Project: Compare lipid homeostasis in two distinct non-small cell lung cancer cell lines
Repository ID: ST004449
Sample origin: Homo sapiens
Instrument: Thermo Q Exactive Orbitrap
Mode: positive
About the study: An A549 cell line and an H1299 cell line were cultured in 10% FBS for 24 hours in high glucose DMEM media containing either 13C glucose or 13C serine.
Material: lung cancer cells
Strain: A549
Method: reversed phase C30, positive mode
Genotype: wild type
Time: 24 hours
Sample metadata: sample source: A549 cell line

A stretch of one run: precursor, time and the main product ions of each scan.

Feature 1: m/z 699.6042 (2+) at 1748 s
681.5912 9; 663.5817 16; 417.3438 21; 401.3517 44; 400.3640 22; 400.3179 13
399.3360 27; 384.3260 100; 382.3096 36; 367.2979 6; 355.2982 13; 353.2826 6
213.1637 5; 201.1627 5; 169.1011 6; 157.1015 7; 145.1015 14; 143.0859 10
131.0854 26; 122.0965 11; 120.0810 6; 117.0697 24; 109.1013 6; 105.0697 74
105.0006 7; 95.0856 6; 71.0855 8; 69.0699 5

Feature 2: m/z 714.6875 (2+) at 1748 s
514.4461 2; 456.7964 2; 442.7528 2; 432.4037 4; 431.3985 5; 415.3768 38
414.3736 29; 412.3578 2; 403.3676 13; 402.3534 5; 401.3527 8; 387.3442 6
386.3414 100; 385.3300 20; 384.3259 21; 358.3099 4; 355.2998 4; 174.3740 2
145.1013 2; 131.0855 7; 122.0964 8; 120.9976 2; 117.0700 6; 106.0733 6
105.0698 75; 81.0694 2; 74.0964 2; 58.0654 4

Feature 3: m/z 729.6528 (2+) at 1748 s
693.6229 7; 429.3840 29; 414.3697 3; 412.3568 69; 403.3661 7; 402.3561 5
401.3517 53; 387.3435 4; 386.3417 40; 386.2920 3; 385.3286 16; 384.3257 100
383.3299 8; 367.2979 4; 355.2993 16; 201.1638 5; 187.1481 4; 173.9961 3
173.1323 3; 145.1010 14; 143.0851 4; 131.0855 26; 122.0966 9; 117.0697 29
109.1012 4; 106.0736 3; 105.0699 53; 95.0854 5

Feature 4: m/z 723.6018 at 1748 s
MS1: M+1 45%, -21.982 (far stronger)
723.5999 100; 665.3812 2; 439.2037 3; 91.9908 3; 74.9150 1; 59.0606 3
59.0494 4

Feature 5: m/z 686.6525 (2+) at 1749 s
668.6143 4; 404.3709 13; 403.3687 10; 402.3544 16; 401.3519 12; 387.3447 100
386.3411 84; 385.3290 52; 384.3252 40; 368.3011 3; 367.2986 3; 356.3021 8
355.2998 8; 215.1790 2; 187.1477 3; 159.1170 3; 145.1009 6; 132.0889 6
131.0855 16; 123.0999 3; 122.0962 11; 118.0730 4; 117.0697 12; 109.1013 2
106.0732 16; 105.0698 86; 95.0853 3; 69.0697 2

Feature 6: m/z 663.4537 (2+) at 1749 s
645.6265 19; 607.3895 11; 585.8359 3; 551.3292 43; 495.2655 100; 484.1450 4
439.2028 56; 383.1405 21; 381.3830 58; 364.3568 13; 346.9089 3; 215.2590 3
117.1386 8; 106.3967 2; 104.7479 2; 100.1120 31; 98.5973 2; 86.5599 2
72.3916 2; 65.6313 2; 58.3228 2; 57.0700 8

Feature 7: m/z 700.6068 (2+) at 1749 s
702.7397 7; 664.5817 8; 418.3500 15; 417.3467 8; 403.3691 10; 402.3545 16
401.3573 23; 400.3287 9; 399.3362 14; 386.3408 57; 385.3300 59; 384.3260 68
383.3131 22; 382.3096 14; 358.3122 8; 356.3065 9; 355.3006 9; 145.1017 12
143.0849 9; 143.0158 15; 131.0856 18; 122.0962 25; 117.0699 18; 106.0733 9
105.0697 100; 105.0009 9; 95.0851 8; 55.0182 11

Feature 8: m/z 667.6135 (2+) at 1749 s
649.6499 43; 403.3653 6; 401.3544 6; 386.3412 100; 385.4062 23; 384.4016 29
384.3264 48; 383.3932 28; 382.3863 29; 381.3829 16; 367.3748 8; 366.3667 8
365.3604 7; 355.2990 8; 145.1010 7; 131.0854 19; 122.0960 8; 121.1008 4
118.1420 5; 117.1384 10; 117.0697 17; 105.0699 96; 101.1153 16; 100.1119 51
95.0856 5; 91.0546 3; 83.0855 6; 81.0698 3

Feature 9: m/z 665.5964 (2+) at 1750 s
647.6446 70; 384.3257 4; 383.3990 90; 381.3836 100; 366.3729 20; 364.3565 23
117.1385 19; 117.0697 2; 100.1120 85; 91.9977 3; 83.0856 6; 55.0545 3

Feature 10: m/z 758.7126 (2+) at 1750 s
769.5731 3; 695.6447 4; 537.5511 3; 505.2800 3; 431.3982 8; 414.3723 34
401.3534 25; 386.3410 14; 384.3261 39; 356.0656 3; 355.2998 6; 337.7478 3
288.2360 3; 131.0856 8; 122.0963 3; 117.0699 4; 105.0698 20; 88.8737 2
75.3480 2; 74.0964 100; 70.1352 2; 65.1333 2; 64.8493 2; 60.0503 2
58.0653 8

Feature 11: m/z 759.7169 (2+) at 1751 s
488.9378 5; 415.3753 16; 414.3721 16; 402.3537 12; 401.3530 15; 387.3459 7
386.3429 7; 385.3271 24; 384.3250 28; 356.3003 6; 215.2184 5; 111.0299 4
106.0736 7; 105.0700 18; 81.0328 4; 75.0998 13; 74.0964 86; 59.0606 100
58.4583 4; 58.0653 5

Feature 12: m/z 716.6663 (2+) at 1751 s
667.6119 6; 630.6586 3; 403.3677 20; 401.3518 32; 388.3522 3; 387.3448 8
386.3412 100; 385.3295 3; 384.3257 75; 375.3379 8; 372.3256 6; 367.2962 4
358.3097 22; 355.2995 10; 294.2809 2; 201.1638 3; 145.1008 3; 131.0852 15
122.0965 10; 117.0699 8; 109.1010 3; 105.0698 57; 103.0909 3; 95.0858 3
91.9914 4; 81.0699 3; 60.0809 3; 60.0557 3

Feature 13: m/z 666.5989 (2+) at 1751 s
648.6480 70; 385.3270 2; 384.4022 62; 383.3990 43; 383.3493 2; 382.3870 61
381.3835 48; 367.3763 15; 366.3717 11; 365.3602 15; 364.3548 11; 118.1422 3
117.1385 23; 105.0701 3; 101.1154 19; 100.1120 100; 83.0854 6; 55.0545 4

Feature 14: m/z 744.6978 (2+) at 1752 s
771.8997 2; 667.6085 8; 663.5770 3; 414.3693 4; 403.3674 28; 401.3523 36
400.3600 3; 399.3356 5; 388.3478 2; 386.3412 100; 384.3256 73; 382.3099 6
367.2991 3; 355.8937 2; 355.2996 11; 286.2160 2; 201.1623 3; 145.1012 5
131.0856 12; 122.0964 6; 117.0699 7; 105.0698 43; 83.0854 2; 81.0699 3
60.0810 15; 60.0557 7; 59.0606 14; 58.0653 3

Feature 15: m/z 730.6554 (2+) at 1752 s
667.6131 8; 413.3610 2; 403.3677 22; 401.3521 26; 386.3411 100; 385.3296 2
384.3256 55; 367.2985 3; 355.2993 8; 201.1636 2; 145.1009 4; 131.0854 11
122.0962 6; 117.0697 8; 105.0698 42

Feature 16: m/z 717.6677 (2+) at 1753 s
681.5846 6; 663.5797 8; 417.3471 25; 404.3723 6; 403.3648 6; 402.3545 10
401.3527 38; 400.3216 20; 399.3370 19; 387.3443 33; 386.3402 28; 385.3293 21
384.3256 89; 382.3107 20; 372.3256 25; 365.2825 7; 359.3124 8; 358.3096 5
355.3011 13; 187.1484 5; 145.1012 12; 131.0854 25; 122.0964 17; 117.0698 18
106.0731 6; 105.0698 100; 95.0854 6; 81.0697 6

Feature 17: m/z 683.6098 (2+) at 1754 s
647.6362 77; 645.6334 3; 401.3520 29; 386.3410 6; 384.3256 100; 383.3901 56
382.3868 85; 381.3835 40; 367.2993 5; 366.3633 12; 365.3601 22; 364.3571 10
355.2993 16; 215.1800 4; 187.1478 4; 159.1168 5; 145.1013 11; 143.0855 4
131.0854 25; 117.1383 11; 117.0698 21; 105.0698 38; 101.1154 20; 100.1120 63
97.1010 3; 95.0855 4; 91.9979 3; 83.0854 4

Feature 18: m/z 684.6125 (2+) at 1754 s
648.6389 46; 646.6303 7; 402.3561 33; 401.3535 22; 386.3426 20; 385.3291 100
384.3875 18; 384.3251 82; 383.3904 36; 382.3864 26; 381.3826 9; 366.3633 8
365.3603 6; 356.3018 12; 355.2990 15; 159.1166 6; 146.1045 6; 145.1012 12
132.0886 6; 131.0854 25; 122.0962 6; 117.0696 26; 106.0732 9; 105.0698 66
101.1153 10; 100.1119 24; 97.1012 6; 91.9919 6

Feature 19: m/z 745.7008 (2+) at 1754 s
668.6152 8; 665.5994 19; 404.3729 11; 403.3686 8; 402.3530 14; 401.3523 55
387.3444 41; 386.3407 36; 385.3295 26; 384.3255 100; 367.2987 6; 356.3016 4
355.2997 14; 324.7222 3; 187.1482 4; 173.1327 3; 159.1170 3; 145.1009 6
131.0850 12; 122.0963 7; 117.0699 10; 106.0733 5; 105.0699 36; 95.0854 4
60.0809 9; 60.0559 3; 59.0606 4; 59.0493 4

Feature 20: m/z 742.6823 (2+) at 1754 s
539.4440 7; 414.3702 14; 403.3666 19; 401.3519 31; 386.3416 100; 384.3252 71
355.2961 8; 215.2939 6; 184.2277 7; 144.2471 6; 131.7846 6; 131.0851 12
117.0695 10; 105.0698 55; 78.8901 5; 74.0963 28; 66.8269 5; 60.2662 6
58.0653 95; 55.3068 6; 53.9664 5; 53.0777 4

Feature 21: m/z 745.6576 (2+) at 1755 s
695.9151 3; 668.6138 7; 665.6002 19; 404.3694 12; 403.3675 10; 402.3549 14
401.3531 63; 387.3446 38; 386.3411 32; 385.3297 26; 384.3257 100; 384.2758 5
382.3100 3; 367.2967 5; 355.2988 14; 187.1488 4; 178.2741 3; 145.1012 8
143.0847 3; 131.0854 15; 122.0965 9; 117.0698 11; 106.0729 3; 105.0699 38
61.0842 3; 60.0810 11; 59.0605 3; 59.0493 3

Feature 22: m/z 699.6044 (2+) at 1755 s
681.5843 6; 663.5812 13; 417.3435 20; 401.3520 40; 400.3623 21; 400.3165 9
399.3370 25; 384.3259 100; 382.3106 38; 367.3008 5; 355.2991 11; 353.2827 5
199.1479 5; 187.1482 6; 169.1018 5; 157.1012 5; 155.0857 5; 145.1013 11
143.0855 7; 131.0854 26; 122.0964 19; 120.0810 9; 117.0696 17; 109.1017 5
105.0698 79; 97.1009 6; 95.0855 6; 69.0697 5

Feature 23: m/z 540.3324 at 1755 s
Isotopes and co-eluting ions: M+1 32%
387.9231 95; 381.5876 86; 310.4396 85; 281.3377 99; 152.7892 100; 106.7414 83
77.3357 75; 72.7948 90; 54.0765 76; 50.5733 68

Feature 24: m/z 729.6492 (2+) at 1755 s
693.6295 4; 429.3831 28; 412.3571 74; 403.3682 9; 402.3532 7; 401.3517 44
395.3301 3; 387.3442 6; 386.3409 37; 385.3293 16; 384.3257 100; 383.3289 12
355.2981 16; 215.1797 4; 201.1638 6; 187.1479 5; 185.1319 3; 173.1322 4
159.1167 7; 145.1012 11; 143.0857 5; 131.0854 26; 122.0964 10; 117.0697 22
109.1011 4; 105.0698 55; 95.0855 5; 83.0855 3

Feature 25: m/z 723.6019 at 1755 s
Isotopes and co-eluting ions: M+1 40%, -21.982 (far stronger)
723.5999 100; 484.1203 2; 266.2722 2; 106.9409 2; 63.0469 2; 59.0604 3
59.0493 4

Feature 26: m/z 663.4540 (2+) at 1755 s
645.6322 18; 607.3888 10; 551.3275 41; 495.2657 100; 439.2030 56; 437.3577 2
383.1406 18; 381.3832 55; 364.3568 14; 327.0781 6; 159.7984 3; 157.1198 3
121.0352 2; 117.1384 11; 114.5848 2; 105.9765 2; 100.1121 31; 89.4338 2
57.0701 5; 51.1909 2

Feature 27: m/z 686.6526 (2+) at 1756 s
668.6118 4; 404.3717 15; 403.3683 13; 402.3551 18; 401.3510 12; 387.3447 100
386.3412 91; 385.3290 52; 384.3255 37; 368.3000 2; 356.3023 7; 355.2993 6
173.1317 3; 145.1009 7; 143.0854 3; 132.0885 6; 131.0854 20; 123.0996 3
122.0964 10; 118.0731 4; 117.0697 12; 109.1009 3; 106.0732 16; 105.0698 90
95.0854 4; 91.0542 2; 81.0698 2; 57.0699 2

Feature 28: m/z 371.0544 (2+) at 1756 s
329.1573 3; 329.0060 5; 325.3281 4; 310.9968 6; 285.0089 3; 268.9494 9
268.2634 2; 195.0360 100; 192.8978 3; 184.8558 3; 159.0150 2; 147.0651 19
129.0546 35; 118.9834 3; 116.9679 44; 111.0440 21; 101.0596 15; 91.0573 3
71.0858 8; 57.0702 8

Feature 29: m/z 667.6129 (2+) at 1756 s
649.6491 42; 403.3676 6; 401.3529 6; 386.3412 100; 385.4045 22; 384.4005 32
384.3261 52; 383.3917 25; 382.3872 30; 381.3841 16; 368.3780 5; 367.3738 8
367.2979 4; 366.3655 5; 365.3601 9; 364.3569 4; 355.2979 8; 131.0855 18
122.0963 7; 118.1420 3; 117.1385 9; 117.0699 14; 105.0698 95; 101.1154 11
100.1120 45; 95.0854 4; 81.0699 5; 55.0546 4

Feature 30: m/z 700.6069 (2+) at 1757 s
664.5848 21; 649.8853 9; 418.3520 11; 402.3559 26; 401.3593 34; 400.3380 14
399.3346 12; 386.3410 63; 385.3291 56; 384.3265 67; 383.3121 18; 382.3083 19
368.1059 8; 358.3086 15; 355.2970 16; 316.3890 8; 174.5205 8; 170.0450 9
145.1003 9; 143.0858 8; 143.0157 23; 131.0853 33; 122.0964 11; 117.0700 12
115.0211 8; 106.0732 16; 105.0698 100; 55.0181 10

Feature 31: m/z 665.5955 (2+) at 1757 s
647.6443 61; 384.3247 4; 383.3990 98; 381.3834 100; 366.3730 22; 364.3569 23
117.1385 22; 105.0698 2; 100.1120 92; 83.0855 4

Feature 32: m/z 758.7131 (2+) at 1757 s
665.6003 4; 576.4385 3; 517.6607 3; 431.3994 11; 414.3719 39; 403.3683 3
401.3514 26; 397.3294 3; 386.3412 11; 384.3257 44; 367.2988 4; 263.4399 3
131.0854 9; 120.7170 3; 117.0700 7; 109.6393 2; 108.7489 2; 105.0699 18
103.3040 2; 84.1197 2; 74.0964 100; 69.9376 2; 65.6721 2; 58.0653 8
53.7946 2

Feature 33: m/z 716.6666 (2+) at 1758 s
667.6088 8; 575.0790 2; 426.3890 2; 410.5236 2; 403.3691 17; 401.3523 30
387.3438 6; 386.3410 100; 384.3255 69; 375.3361 6; 372.3267 5; 367.3000 4
358.3112 19; 355.2988 7; 314.0923 2; 232.1693 2; 187.1487 3; 146.9203 2
145.1007 4; 131.0851 10; 122.0962 8; 117.0699 8; 109.1013 3; 105.0698 60
101.0598 3; 91.9981 3; 69.0701 2; 60.0811 4

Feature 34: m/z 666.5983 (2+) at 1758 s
648.6476 81; 384.4024 72; 383.3992 49; 382.4363 3; 382.3865 71; 381.3833 49
381.3349 3; 367.3752 16; 366.3723 15; 365.3604 15; 364.3558 13; 118.1423 4
117.1384 23; 105.0701 3; 101.1153 17; 101.1092 3; 100.1120 100; 95.0855 3
83.0855 5; 59.0494 2; 55.0544 3

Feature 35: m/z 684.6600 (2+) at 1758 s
648.6367 50; 402.3557 30; 401.3526 16; 386.3410 28; 385.3290 100; 384.3906 12
384.3251 84; 383.3884 30; 382.3866 32; 381.3830 9; 368.3008 6; 366.3631 9
365.3613 10; 356.3036 14; 355.2987 11; 187.1483 7; 173.1322 5; 159.1170 5
145.1008 10; 143.0856 6; 132.0896 6; 131.0854 27; 122.0962 10; 117.0698 24
106.0735 10; 105.0698 53; 101.1154 12; 100.1120 28

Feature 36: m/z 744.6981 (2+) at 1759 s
667.6137 9; 663.5778 3; 414.3730 4; 403.3676 30; 401.3519 37; 399.3348 3
387.3444 3; 386.3411 100; 384.3255 83; 384.2755 4; 382.3097 6; 355.3397 2
355.2996 11; 355.1778 2; 215.1787 3; 187.1481 3; 173.9866 2; 145.1012 5
131.0853 11; 122.0961 8; 117.0698 8; 105.0698 55; 91.9915 4; 60.0810 13
60.0557 9; 59.0605 12; 59.0493 2; 58.0653 4

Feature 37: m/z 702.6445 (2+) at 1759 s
666.5992 10; 402.3555 46; 401.3519 33; 385.3289 100; 384.3257 74; 375.3368 3
368.3029 5; 367.2994 3; 358.3112 9; 356.3031 13; 355.2990 13; 202.1664 3
201.1638 4; 187.1476 5; 173.1324 3; 159.1168 5; 157.1010 2; 155.0853 2
145.1010 12; 143.0856 3; 132.0890 6; 131.0854 22; 122.0966 5; 118.0730 4
117.0698 19; 106.0731 6; 105.0698 39; 95.0856 4

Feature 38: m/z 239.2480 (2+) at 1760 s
239.2477 100; 197.0404 3; 196.0385 1; 157.1696 9; 155.7084 1; 133.0859 1
117.9711 2; 116.9679 5; 115.6104 1; 94.9572 1; 89.0596 3; 74.4791 1
70.6594 1; 62.7465 1; 61.8572 1

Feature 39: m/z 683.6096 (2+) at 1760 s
647.6348 71; 401.3516 28; 386.3424 4; 384.3255 100; 383.3894 52; 382.3866 73
381.3833 34; 367.2993 7; 366.3631 11; 365.3605 20; 364.3569 9; 355.2987 15
215.1785 4; 187.1480 4; 159.1164 6; 155.0853 3; 145.1008 7; 131.0853 23
122.0964 5; 118.1419 4; 117.1382 11; 117.0698 21; 109.1009 4; 105.0698 34
101.1152 16; 100.1119 54; 91.9913 4; 83.0856 3

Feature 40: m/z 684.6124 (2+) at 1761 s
648.6382 37; 646.6277 5; 402.3565 31; 401.3528 28; 386.3427 18; 385.3289 100
384.3898 15; 384.3257 74; 383.3901 34; 382.3872 29; 381.3838 10; 368.3009 8
366.3638 8; 365.3589 6; 356.3035 13; 355.2969 17; 159.1172 5; 145.1011 12
132.0886 6; 131.0853 31; 122.0961 6; 117.1385 6; 117.0698 21; 106.0731 9
105.0697 52; 101.1152 11; 100.1119 29; 81.0696 6

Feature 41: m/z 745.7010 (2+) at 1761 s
738.8806 3; 668.6156 4; 665.5950 16; 404.3704 9; 403.3661 8; 402.3546 11
401.3521 56; 387.3442 43; 386.3405 29; 385.3291 28; 384.3254 100; 367.2990 5
356.3019 3; 355.2984 12; 223.1477 3; 201.1634 3; 145.1011 9; 131.0854 16
122.0963 9; 120.0805 3; 117.0698 9; 106.0731 6; 105.0698 38; 103.2379 2
74.7336 2; 60.0809 10; 60.0557 6; 59.0605 5

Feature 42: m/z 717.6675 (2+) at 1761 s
681.5880 6; 663.5805 8; 417.3451 23; 404.3724 8; 402.3553 8; 401.3529 33
400.3214 16; 399.3365 18; 387.3439 26; 386.3414 23; 385.3295 17; 384.3257 81
382.3093 18; 372.3246 25; 367.2965 4; 365.2854 4; 359.3123 5; 355.2993 14
173.1321 6; 157.1015 5; 145.1012 11; 143.0850 5; 131.0854 23; 122.0962 21
117.0697 18; 106.0732 5; 105.0698 100; 95.0855 5

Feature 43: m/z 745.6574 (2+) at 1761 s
668.6124 6; 665.5974 14; 483.0016 3; 404.3712 11; 403.3681 7; 402.3556 12
401.3529 56; 387.3447 43; 386.3412 30; 385.3287 27; 384.3257 100; 367.2994 4
356.3013 5; 355.2989 15; 314.2486 3; 201.1628 3; 187.1491 3; 159.1167 3
157.1008 3; 145.1009 6; 131.0853 15; 122.0961 8; 117.0697 13; 106.0731 5
105.0698 38; 60.0809 10; 59.0605 5; 59.0492 3

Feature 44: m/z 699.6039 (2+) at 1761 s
697.2051 6; 681.5950 7; 663.5789 15; 417.3448 21; 401.3516 41; 400.3655 20
400.3134 7; 399.3374 32; 384.3252 100; 382.3098 35; 367.2997 8; 355.2984 14
353.2824 7; 187.1477 8; 185.1332 5; 169.1010 7; 159.1165 6; 145.1012 7
143.0851 11; 131.0854 24; 122.0965 15; 120.0802 6; 117.0696 22; 105.0697 82
105.0001 8; 95.0857 5; 69.0695 5; 57.0700 10

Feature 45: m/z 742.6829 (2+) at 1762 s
667.6104 8; 405.0407 7; 403.3680 31; 401.3515 36; 386.3407 100; 384.3250 66
362.1652 6; 362.1195 7; 356.0699 7; 355.2973 13; 191.7467 6; 174.3791 6
145.1008 7; 131.0851 11; 120.7005 6; 117.0698 8; 105.0697 42; 97.1569 5
95.3105 5; 92.4260 6; 89.0078 6; 77.5491 5; 74.0963 24; 73.7035 6
67.4627 5; 60.2068 5; 58.0653 86

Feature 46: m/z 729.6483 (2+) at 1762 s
693.6262 7; 429.3833 31; 412.3568 78; 403.3674 8; 402.3549 7; 401.3517 50
387.3421 5; 386.3414 41; 385.3284 16; 384.3257 100; 383.3316 12; 367.2982 4
355.2988 16; 215.1777 6; 201.1630 5; 187.1486 5; 173.1328 5; 171.1168 4
159.1162 4; 145.1013 12; 143.0854 6; 131.0855 33; 122.0964 7; 117.0698 28
105.0698 61; 95.0852 4; 91.9978 5; 81.0695 4

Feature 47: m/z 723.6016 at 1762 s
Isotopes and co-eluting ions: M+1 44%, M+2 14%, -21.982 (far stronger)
723.5997 100; 656.6715 2; 495.2666 2; 286.8626 2; 91.9914 3; 62.0833 1
59.0605 2; 59.0493 5

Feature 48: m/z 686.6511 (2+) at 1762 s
668.6123 4; 404.3712 15; 403.3680 13; 402.3555 17; 401.3523 12; 387.3443 100
386.3409 80; 385.3287 53; 384.3257 38; 368.3000 3; 356.3018 8; 355.3000 6
187.1475 3; 159.1164 2; 145.1011 5; 143.0853 2; 132.0888 4; 131.0855 16
122.0963 10; 118.0730 4; 117.0698 14; 109.1007 2; 106.0731 19; 105.0697 92
95.0853 3; 83.0854 3; 69.0700 2

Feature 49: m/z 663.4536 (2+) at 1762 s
645.6259 22; 607.3902 15; 551.3270 44; 525.5455 3; 495.2655 100; 439.2023 68
383.3992 5; 383.1417 22; 381.3831 57; 364.3565 15; 363.4712 3; 327.0792 4
199.3131 2; 152.7404 3; 151.1399 3; 149.7650 3; 117.1383 7; 100.1119 38
83.0857 4; 57.0701 8; 55.0543 2

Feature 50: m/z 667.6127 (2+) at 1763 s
697.2919 3; 649.6505 39; 401.3498 4; 386.3409 100; 385.4054 21; 384.4014 29
384.3256 45; 383.3935 27; 382.3868 31; 381.3842 16; 368.3790 4; 367.3756 7
366.3666 7; 365.3588 5; 364.3558 6; 355.2991 10; 173.1316 3; 145.1012 5
131.0854 16; 122.0962 7; 117.1384 10; 117.0697 16; 105.0698 88; 101.1154 12
100.1119 48; 95.0854 4; 91.9915 5; 83.0852 4

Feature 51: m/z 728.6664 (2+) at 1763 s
695.7054 4; 403.3674 7; 401.3533 35; 386.3421 29; 384.3253 100; 382.3857 8
381.3846 6; 355.2989 15; 324.0522 4; 145.1011 7; 131.0854 12; 122.0965 6
117.0696 9; 105.1474 3; 105.0698 35; 100.1122 4; 83.4627 4; 81.0697 5
78.9645 4; 56.3365 3; 51.0641 3
